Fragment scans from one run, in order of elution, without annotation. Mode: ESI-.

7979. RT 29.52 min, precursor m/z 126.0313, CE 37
61.5955:864 67.9812:819 75.3542:999 117.8958:757 126.0307:862

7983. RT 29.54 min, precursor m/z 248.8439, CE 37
98.9492:999 112.9859:65 126.9051:126 187.2272:10 248.8435:132

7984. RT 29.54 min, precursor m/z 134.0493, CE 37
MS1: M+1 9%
54.0540:43 54.1467:46 59.5306:49 72.2794:100 88.1743:45 97.3896:49 107.0366:358 134.0478:999

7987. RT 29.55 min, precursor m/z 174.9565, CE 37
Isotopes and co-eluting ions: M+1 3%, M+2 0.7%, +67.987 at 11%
118.9667:356 146.9617:999 174.9567:94

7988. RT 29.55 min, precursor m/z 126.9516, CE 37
126.9053:999 127.0485:6

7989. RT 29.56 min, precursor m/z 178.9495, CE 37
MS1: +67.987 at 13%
62.8477:461 112.9865:999 134.6833:477 163.2632:533

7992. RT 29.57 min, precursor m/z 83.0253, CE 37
63.9891:60 72.6946:94 79.3047:67 83.0252:999

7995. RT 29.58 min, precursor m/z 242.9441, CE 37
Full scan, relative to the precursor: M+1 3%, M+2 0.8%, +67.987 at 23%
71.0424:128 108.0290:17 118.9670:227 146.9617:574 174.9568:999 190.0773:20

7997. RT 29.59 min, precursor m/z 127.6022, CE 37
73.2506:917 74.3425:999

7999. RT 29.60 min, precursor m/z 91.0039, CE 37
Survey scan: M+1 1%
65.8627:480 67.4170:460 68.6209:446 70.6255:521 72.1191:999 72.1291:563

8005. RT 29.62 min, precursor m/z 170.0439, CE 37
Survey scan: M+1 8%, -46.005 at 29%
53.6570:77 102.0563:999 103.7515:71

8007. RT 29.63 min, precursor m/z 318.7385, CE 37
71.0510:80 87.0746:14 126.9053:236 268.8440:12 296.3443:12 313.3306:12 318.7385:999

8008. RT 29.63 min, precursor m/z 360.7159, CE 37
126.9052:859 292.1680:43 348.7690:45 360.7166:999

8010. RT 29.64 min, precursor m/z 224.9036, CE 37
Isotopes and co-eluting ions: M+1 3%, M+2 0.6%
126.9054:999 224.9039:17

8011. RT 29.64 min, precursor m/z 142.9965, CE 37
51.7671:100 53.6013:87 54.1447:95 56.7923:88 58.4506:82 71.4307:91 72.0928:169 75.0089:999 80.8158:75 83.8426:85 110.0222:85

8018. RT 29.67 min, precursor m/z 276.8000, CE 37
126.9054:999 276.8001:857

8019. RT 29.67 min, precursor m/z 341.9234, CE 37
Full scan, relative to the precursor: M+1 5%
54.1374:49 56.6999:37 72.4585:86 75.8029:42 77.6482:42 85.5130:41 103.7198:45 126.9055:999 173.6819:47 291.9152:49

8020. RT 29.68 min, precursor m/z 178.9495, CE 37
64.6239:104 82.7502:126 83.8870:106 101.2216:102 101.7433:104 106.5016:118 119.6765:112 122.9599:196 150.9544:999

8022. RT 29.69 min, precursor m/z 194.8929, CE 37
72.0255:10 126.9054:999 194.8929:38

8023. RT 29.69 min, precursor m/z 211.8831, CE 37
51.1266:28 55.7739:26 57.2920:23 72.6101:41 76.5687:29 105.7778:32 126.9054:999 146.0842:27 199.3369:33 211.8834:71

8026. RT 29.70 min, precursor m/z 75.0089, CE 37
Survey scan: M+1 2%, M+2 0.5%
71.0028:29 72.9933:64 75.0090:999

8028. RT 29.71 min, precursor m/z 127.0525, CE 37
126.9054:999 127.0493:7

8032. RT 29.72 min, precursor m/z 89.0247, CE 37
63.7484:511 76.2107:494 89.0247:999

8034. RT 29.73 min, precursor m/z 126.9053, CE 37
126.9054:999

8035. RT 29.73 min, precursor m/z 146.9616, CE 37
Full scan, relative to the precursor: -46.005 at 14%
58.6412:819 66.0163:622 69.0673:663 72.4038:999 80.8373:690 81.7514:700 101.3340:695 118.9660:789

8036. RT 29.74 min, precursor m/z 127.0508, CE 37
126.9054:999

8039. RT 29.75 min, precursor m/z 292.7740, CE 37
126.9053:999 136.0398:27 243.0041:33 292.7738:259

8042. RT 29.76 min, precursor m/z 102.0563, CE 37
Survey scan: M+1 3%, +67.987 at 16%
59.0379:222 71.6766:999 71.6802:268 81.0105:221 102.0561:418

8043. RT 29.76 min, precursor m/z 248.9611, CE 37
71.0072:87 98.9493:999 102.0642:12 112.9859:122 126.9053:116 160.8116:12 180.9234:12

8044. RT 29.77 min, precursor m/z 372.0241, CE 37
126.9054:999 260.0461:15

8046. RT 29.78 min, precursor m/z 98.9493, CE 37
82.9544:39 98.9493:999

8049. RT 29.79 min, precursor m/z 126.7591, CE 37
126.9054:999

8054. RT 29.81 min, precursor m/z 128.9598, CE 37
71.2068:999 72.8216:150 81.2741:160 96.7859:148 113.1009:153

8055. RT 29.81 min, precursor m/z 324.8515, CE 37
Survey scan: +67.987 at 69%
57.7556:62 125.8817:60 126.9055:999 256.8637:260 260.6686:65

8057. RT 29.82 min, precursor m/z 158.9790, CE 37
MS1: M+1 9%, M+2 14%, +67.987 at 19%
53.6338:72 71.5024:283 81.3795:80 100.9983:70 102.9891:469 130.9840:999

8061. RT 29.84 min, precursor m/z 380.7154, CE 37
126.9054:999 380.7155:105

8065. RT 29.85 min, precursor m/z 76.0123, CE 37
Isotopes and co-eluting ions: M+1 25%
57.9291:135 76.0123:999

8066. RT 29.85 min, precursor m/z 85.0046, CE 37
50.1542:223 55.7805:207 71.6154:999 85.0043:373

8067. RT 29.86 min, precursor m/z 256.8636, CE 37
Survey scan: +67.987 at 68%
74.7183:38 92.9254:32 122.5908:33 126.9055:999 180.3707:32 228.2882:39

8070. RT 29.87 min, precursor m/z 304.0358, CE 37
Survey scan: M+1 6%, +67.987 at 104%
71.2441:999 117.1778:210

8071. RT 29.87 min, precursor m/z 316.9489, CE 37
112.9858:202 126.9054:999

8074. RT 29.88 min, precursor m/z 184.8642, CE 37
68.6327:52 93.7913:47 93.8826:61 126.9054:999 184.8647:477

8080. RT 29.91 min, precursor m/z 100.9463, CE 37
84.9514:32 100.9464:999

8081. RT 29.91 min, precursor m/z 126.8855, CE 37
126.9053:999 127.0494:10

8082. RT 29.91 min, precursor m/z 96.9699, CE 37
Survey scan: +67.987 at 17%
51.2434:67 78.9593:999 92.9866:85

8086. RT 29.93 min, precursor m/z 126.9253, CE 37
126.9053:999

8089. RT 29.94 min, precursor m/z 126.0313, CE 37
52.7708:591 72.5516:999 86.9567:630 108.8232:679 126.0311:809

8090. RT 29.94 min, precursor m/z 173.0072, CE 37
75.0089:999 95.0905:88 113.9090:85 154.9481:199

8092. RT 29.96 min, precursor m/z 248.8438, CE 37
98.9493:999 112.9859:162 126.9053:124 233.1226:21 248.8440:187

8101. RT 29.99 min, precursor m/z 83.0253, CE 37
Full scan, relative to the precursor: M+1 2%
53.2355:101 64.1666:93 65.8450:117 70.4225:98 72.4069:226 83.0253:999

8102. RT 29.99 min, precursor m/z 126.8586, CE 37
126.9055:999 127.0500:9

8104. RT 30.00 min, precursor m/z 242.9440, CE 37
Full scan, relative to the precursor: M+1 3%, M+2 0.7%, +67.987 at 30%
71.0403:102 71.0446:33 118.9666:189 146.9617:568 174.9567:999

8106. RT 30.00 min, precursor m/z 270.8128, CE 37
59.8212:49 72.7278:50 102.2117:60 126.9054:999 131.8640:57 141.1949:59 147.8920:50 209.2758:52 244.6168:47

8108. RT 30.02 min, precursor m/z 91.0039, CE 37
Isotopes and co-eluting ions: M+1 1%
54.8095:722 61.2433:701 72.1201:999

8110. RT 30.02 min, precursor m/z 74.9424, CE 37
72.9933:999

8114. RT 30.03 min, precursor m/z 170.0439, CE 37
102.0562:999 148.0596:45 166.6499:49

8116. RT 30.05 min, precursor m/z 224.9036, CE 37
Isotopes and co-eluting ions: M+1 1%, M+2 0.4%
126.9054:999 224.9037:32

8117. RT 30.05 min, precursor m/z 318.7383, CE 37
71.0490:65 80.0267:13 126.9053:232 141.9650:14 172.8834:13 220.0475:12 318.7387:999

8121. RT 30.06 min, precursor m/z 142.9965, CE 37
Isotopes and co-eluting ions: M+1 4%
60.4752:58 62.3119:62 71.6617:313 75.0090:999 88.8299:59

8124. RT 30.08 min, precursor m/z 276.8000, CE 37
126.9052:999 276.8001:625

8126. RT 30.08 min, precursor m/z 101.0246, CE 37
84.9514:999

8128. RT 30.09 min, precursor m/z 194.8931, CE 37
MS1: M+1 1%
71.1278:30 126.9055:999 194.8932:28

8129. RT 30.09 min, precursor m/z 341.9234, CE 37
72.4558:119 77.8504:60 102.7488:60 126.9056:999 148.8747:53 205.2686:50 243.6453:66 305.3114:59

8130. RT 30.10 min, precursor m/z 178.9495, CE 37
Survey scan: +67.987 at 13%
51.8281:107 53.3624:108 65.6633:130 69.7469:109 77.8376:113 109.6706:106 112.8381:117 116.6791:100 122.9594:177 150.9541:999

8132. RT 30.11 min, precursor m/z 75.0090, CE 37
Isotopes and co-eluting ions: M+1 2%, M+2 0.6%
72.9933:64 75.0089:999

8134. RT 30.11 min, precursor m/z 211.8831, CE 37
56.1815:23 61.9885:24 74.2836:21 90.1745:24 126.9054:999 184.6969:24 211.8833:91

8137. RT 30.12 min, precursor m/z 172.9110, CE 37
53.0332:55 71.0028:346 75.0090:999 154.9479:263

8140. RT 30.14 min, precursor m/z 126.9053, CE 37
126.9054:999

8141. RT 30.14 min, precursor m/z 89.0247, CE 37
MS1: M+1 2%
56.6731:422 59.4226:393 72.1044:995 72.9572:473 89.0250:999

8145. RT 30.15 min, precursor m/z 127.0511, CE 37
126.9054:999

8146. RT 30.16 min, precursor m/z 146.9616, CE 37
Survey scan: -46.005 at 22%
63.0033:878 63.0832:899 91.0917:999 120.8699:998

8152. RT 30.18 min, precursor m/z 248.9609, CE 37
59.0794:20 72.9873:19 98.9494:999 112.9860:190 126.9056:122 173.0559:18 180.9223:23

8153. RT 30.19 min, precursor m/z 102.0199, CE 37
59.1676:704 61.1145:816 70.6766:798 71.1510:687 72.4053:999 84.4892:834 96.8772:736

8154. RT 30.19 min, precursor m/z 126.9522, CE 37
126.9053:999 127.0517:9

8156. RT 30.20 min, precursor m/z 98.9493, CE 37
82.9544:47 98.9493:999

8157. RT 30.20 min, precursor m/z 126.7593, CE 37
126.9054:999

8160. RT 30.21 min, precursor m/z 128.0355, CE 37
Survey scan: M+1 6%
60.2466:105 69.2143:124 72.3950:234 85.6626:137 104.1345:101 128.0357:999

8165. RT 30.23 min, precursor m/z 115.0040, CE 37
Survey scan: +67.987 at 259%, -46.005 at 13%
72.3688:999 84.4268:641 102.1311:679 111.0495:939

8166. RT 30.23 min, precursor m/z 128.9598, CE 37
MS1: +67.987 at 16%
77.9853:892 79.8269:840 92.7152:811 114.6161:900 126.0062:999

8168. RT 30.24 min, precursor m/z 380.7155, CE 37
126.9053:999 211.0859:10 380.7148:112

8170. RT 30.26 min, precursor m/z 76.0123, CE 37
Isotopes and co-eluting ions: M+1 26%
65.9343:108 68.3087:93 72.5633:220 76.0123:999

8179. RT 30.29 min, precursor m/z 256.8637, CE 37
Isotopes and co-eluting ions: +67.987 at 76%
61.1191:34 126.9054:999 142.9437:32

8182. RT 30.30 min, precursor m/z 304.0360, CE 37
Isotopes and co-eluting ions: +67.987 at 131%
69.0608:833 72.9590:999 141.1041:803 240.1535:934

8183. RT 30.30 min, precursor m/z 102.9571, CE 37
59.0138:999 96.7527:227 96.8811:255

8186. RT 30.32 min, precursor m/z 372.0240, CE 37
126.9054:999 260.0462:17

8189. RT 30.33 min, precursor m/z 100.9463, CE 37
70.9839:27 84.9512:40 100.9463:999

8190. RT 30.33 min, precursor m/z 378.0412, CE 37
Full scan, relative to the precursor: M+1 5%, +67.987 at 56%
102.0568:474 112.9862:999 170.0444:420 244.0241:394

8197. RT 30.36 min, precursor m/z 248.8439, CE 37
78.9890:18 98.9493:999 112.9860:270 126.9057:97 248.8434:181

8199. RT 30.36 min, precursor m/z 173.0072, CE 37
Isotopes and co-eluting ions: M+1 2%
75.0089:999 102.1015:44 125.9497:41 154.9478:376

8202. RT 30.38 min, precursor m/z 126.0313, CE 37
50.9808:899 53.2827:682 56.4625:705 58.1047:759 86.2692:815 126.0311:999

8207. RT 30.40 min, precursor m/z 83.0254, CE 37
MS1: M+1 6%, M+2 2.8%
59.4089:71 62.1416:63 62.7814:59 66.4298:68 72.4241:104 83.0254:999

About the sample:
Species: Mus musculus
MS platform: Thermo Q Exactive Plus Orbitrap
Run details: material: primary hepatocytes; treatment: 5 mM glutamine resupply after glutamine-free medium; time: 60 min after glutamine; genotype: wild type; chromatography: Other; HILICpak VT50 2D column (150 mm x 2.0 mm, 5 µm particle size, Shodex, Japan)
Project: GLS2KO vs WT mouse hepatocytes
Accession: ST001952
